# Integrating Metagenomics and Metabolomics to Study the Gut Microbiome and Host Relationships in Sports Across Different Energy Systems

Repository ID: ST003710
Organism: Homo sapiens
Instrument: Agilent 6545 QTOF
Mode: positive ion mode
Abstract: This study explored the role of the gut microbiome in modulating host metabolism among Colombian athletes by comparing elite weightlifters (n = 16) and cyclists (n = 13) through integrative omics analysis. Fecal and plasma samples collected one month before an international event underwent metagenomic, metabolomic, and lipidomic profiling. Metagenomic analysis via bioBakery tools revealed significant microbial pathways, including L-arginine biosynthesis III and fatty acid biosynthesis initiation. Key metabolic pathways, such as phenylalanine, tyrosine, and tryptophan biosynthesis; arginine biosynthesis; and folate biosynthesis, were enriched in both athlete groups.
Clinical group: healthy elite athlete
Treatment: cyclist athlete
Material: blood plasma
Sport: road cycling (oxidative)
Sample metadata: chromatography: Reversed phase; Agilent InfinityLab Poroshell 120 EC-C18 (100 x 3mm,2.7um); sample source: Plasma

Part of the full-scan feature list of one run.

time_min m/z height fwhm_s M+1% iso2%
12.21 548.372 9.4e3 4 28 -
12.23 233.190 2.6e4 5 14 -
12.24 572.372 4.2e4 5 38 7
12.26 510.356 5.8e4 12 33 5
12.36 326.379 1.1e5 5 25 3
12.42 508.377 6.2e4 5 29 -
12.44 510.357 2.8e5 5 27 5
12.44 532.338 2.1e4 5 33 -
12.46 548.372 6.6e4 5 31 6
12.47 270.316 9.9e3 7 20 -
12.56 223.064 1.3e4 4 22 -
12.57 243.175 1.5e4 5 16 -
12.61 762.558 1.6e4 7 43 13
12.62 149.023 2.6e5 5 10 -
12.62 121.028 3.1e4 5 10 -
12.62 129.018 3.1e4 5 - -
12.62 185.081 2.3e4 5 - -
12.62 718.532 2.0e4 6 38 12
12.62 383.205 1.5e4 6 21 -
12.62 548.372 1.4e4 5 31 -
12.62 361.222 1.2e4 5 25 -
12.62 301.141 1.1e4 5 14 -
12.62 259.154 1.0e4 5 - -
12.64 782.572 6.3e5 5 47 -
12.64 758.571 3.7e5 5 44 -
12.64 760.585 1.5e5 5 38 9
12.64 786.601 1.1e5 5 44 17
12.64 808.586 8.6e4 5 50 -
12.64 756.555 2.2e4 5 52 -
12.64 732.555 2.2e4 5 43 15
12.64 703.576 1.9e4 5 54 -
12.64 496.341 1.9e4 5 24 -
12.64 768.591 1.7e4 5 49 -
12.64 794.606 1.6e4 5 46 -
12.64 785.649 1.3e4 5 - -
12.64 111.008 1.2e4 5 - -
12.64 812.615 1.2e4 5 51 21
12.64 494.361 1.2e4 4 25 -
12.64 766.575 1.2e4 5 47 -
12.64 184.073 1.1e4 6 - -
12.67 674.506 2.2e4 6 37 11
12.71 630.479 2.6e4 6 35 10
12.74 586.453 2.6e4 6 35 6
12.77 542.427 2.6e4 5 31 7
12.79 498.401 2.6e4 5 28 4
12.80 430.390 5.2e4 5 27 5
12.80 339.196 1.8e4 5 35 -
12.82 454.374 1.7e4 6 37 -
12.84 482.325 1.5e4 4 22 -
12.84 393.321 1.0e4 5 24 8
12.84 341.306 9.7e3 5 27 -
12.84 410.348 9.4e3 5 25 -
12.85 428.374 4.1e4 4 27 -
12.85 349.295 9.8e3 6 30 -
12.87 854.584 1.2e4 6 42 16
12.90 360.363 3.3e4 5 25 4
12.90 810.558 2.0e4 8 50 18
12.92 125.000 1.3e4 5 - -
12.94 524.374 1.1e6 5 31 6
12.94 184.074 1.3e5 5 6 -
12.94 546.354 8.9e4 5 29 6
12.94 525.422 3.4e4 5 - -
12.94 1047.736 2.5e4 4 55 -
12.94 562.328 2.0e4 5 31 12
12.95 766.532 2.9e4 8 45 17
12.99 722.506 3.4e4 8 47 11
13.02 678.479 3.9e4 7 42 12
13.05 400.379 1.0e4 5 29 -
13.07 634.453 4.5e4 8 34 9
13.10 590.427 4.1e4 8 34 9
13.12 338.342 1.3e4 42 26 -
13.13 482.325 1.3e5 4 28 5
13.13 341.306 1.5e4 5 24 -
13.13 547.402 1.1e4 14 20 -
13.13 504.307 1.0e4 4 28 -
13.17 804.553 2.1e4 23 54 -
13.17 502.375 1.9e4 6 38 9
13.18 458.348 9.3e3 9 36 -
13.20 546.400 3.0e4 14 - -
13.22 525.378 1.3e6 6 24 3
13.22 1047.739 1.1e6 5 61 19
13.22 524.492 2.6e5 4 - -
13.22 546.354 1.8e5 9 28 6
13.22 1069.719 8.3e4 5 60 22
13.22 184.073 6.6e4 6 6 -
13.22 104.107 5.9e4 6 7 -
13.22 526.424 3.1e4 9 - -
13.22 506.361 2.3e4 6 36 7
13.22 814.013 1.5e4 5 94 -
13.23 524.383 1.5e6 4 - -
13.23 1058.720 2.1e4 5 117 -
13.23 552.331 1.9e4 5 71 -
13.23 1074.193 1.4e4 4 130 -
13.23 1085.691 9.4e3 4 64 40
13.25 562.328 4.3e4 8 32 14
13.30 257.191 1.8e4 5 - -
13.51 185.118 4.5e4 5 10 -
13.51 550.388 3.9e4 6 33 7
13.51 139.112 3.1e4 5 - -
13.51 309.204 1.6e4 9 13 17
13.51 121.101 1.3e4 5 14 -
13.60 69.070 1.4e4 5 - -
13.60 466.330 1.3e4 5 24 -
13.61 111.117 3.2e4 5 9 -
13.68 510.393 3.1e4 6 32 -
13.70 508.377 1.6e4 5 34 -
13.71 521.420 1.3e4 4 35 -
13.76 336.327 1.6e4 7 28 -
13.83 782.629 3.5e4 8 - -
13.89 485.291 1.3e4 6 33 -
13.99 75.946 1.3e4 114 - -
14.04 538.388 2.3e4 5 35 7
14.04 340.395 1.3e4 7 25 -
14.06 485.292 1.2e6 5 39 7
14.06 507.273 3.2e5 5 30 6
14.06 133.101 3.1e5 5 12 -
14.06 502.318 2.5e5 4 30 7
14.06 523.247 2.1e5 5 30 11
14.06 189.112 1.8e5 5 9 -
14.06 337.202 1.4e5 5 20 4
14.06 986.600 1.4e5 4 57 22
14.06 149.096 1.4e5 5 12 -
14.06 171.102 1.3e5 4 9 -
14.06 991.555 9.7e4 4 65 23
14.06 530.349 4.8e4 5 37 9
14.06 127.075 4.1e4 5 9 -
14.06 153.091 3.9e4 4 - -
14.06 104.062 3.5e4 4 - -
14.06 1007.529 3.1e4 4 66 -
14.06 351.181 2.6e4 4 20 -
14.06 111.081 2.5e4 4 - -
14.06 516.333 2.1e4 5 31 6
14.06 319.191 1.8e4 5 - -
14.06 105.070 1.8e4 5 - -
14.06 85.065 1.6e4 5 - -
14.06 147.081 1.4e4 5 - -
14.06 467.280 1.3e4 5 34 -
14.06 586.374 1.1e4 4 38 -
14.06 125.096 1.1e4 4 - -
14.06 487.338 1.0e4 5 14 -
14.06 129.091 9.4e3 3 - -
14.06 103.054 9.3e3 5 - -
14.07 118.086 1.3e4 53 - -
14.11 223.064 1.2e4 4 - -
14.11 281.052 1.1e4 4 - -
14.21 223.064 1.7e4 4 25 -
14.21 281.051 1.4e4 4 - -
14.21 297.082 1.4e4 4 20 -
14.22 352.322 1.8e4 7 24 -
14.31 427.304 1.4e4 5 25 -
14.41 782.629 4.4e4 30 - -
14.45 149.023 5.6e4 5 9 -
14.45 398.233 5.4e4 4 27 5
14.45 420.215 1.2e4 4 23 -
14.50 509.382 1.4e4 5 32 -
14.52 98.961 1.6e4 135 - -
14.52 256.264 1.4e4 5 16 -
14.64 572.453 1.4e4 4 45 15
14.65 677.551 1.0e4 33 - -
14.67 311.165 3.3e4 4 26 -
14.72 584.438 9.6e3 5 33 -
14.74 675.545 1.0e5 33 41 -
14.74 754.539 1.9e4 62 - -
14.74 697.527 1.6e4 24 44 13
14.74 734.567 9.8e3 169 - -
14.82 313.275 1.8e4 4 19 -
14.87 368.426 1.0e5 7 28 4
14.87 496.385 9.9e3 5 24 -
14.88 282.280 1.8e4 5 27 -
14.90 732.555 5.9e4 77 - -
14.90 552.403 3.4e4 6 30 7
14.90 269.227 1.8e4 4 - -
15.03 645.498 1.1e4 6 51 -
15.08 313.275 6.5e4 4 19 -
15.08 239.238 3.7e4 4 17 -
15.08 353.268 1.9e4 4 21 -
15.08 257.248 1.6e4 4 - -
15.08 109.101 1.5e4 5 - -
15.08 691.531 1.2e4 4 - -
15.08 331.285 1.1e4 4 - -
15.08 95.086 9.7e3 6 - -
15.10 376.319 1.6e4 4 29 -
15.11 336.327 1.2e4 5 26 -
15.13 756.555 5.9e4 71 45 -
15.13 337.167 1.5e4 5 - -
15.15 782.572 5.2e5 82 47 -
15.15 808.586 3.4e5 71 44 -
15.15 804.553 8.3e4 7 47 -
15.15 830.568 5.9e4 9 47 -
15.15 834.602 5.2e4 103 55 -
15.15 725.558 4.9e4 33 46 -
15.15 733.559 2.8e4 72 - -
15.15 796.615 1.5e4 79 - -
15.15 732.608 1.3e4 74 - -
15.15 816.590 1.3e4 9 45 -
15.15 787.663 1.1e4 19 44 -
15.15 778.537 1.1e4 8 54 -
15.15 820.527 9.6e3 15 - -
15.16 731.606 1.6e4 133 - -
15.36 703.577 6.3e5 47 42 9
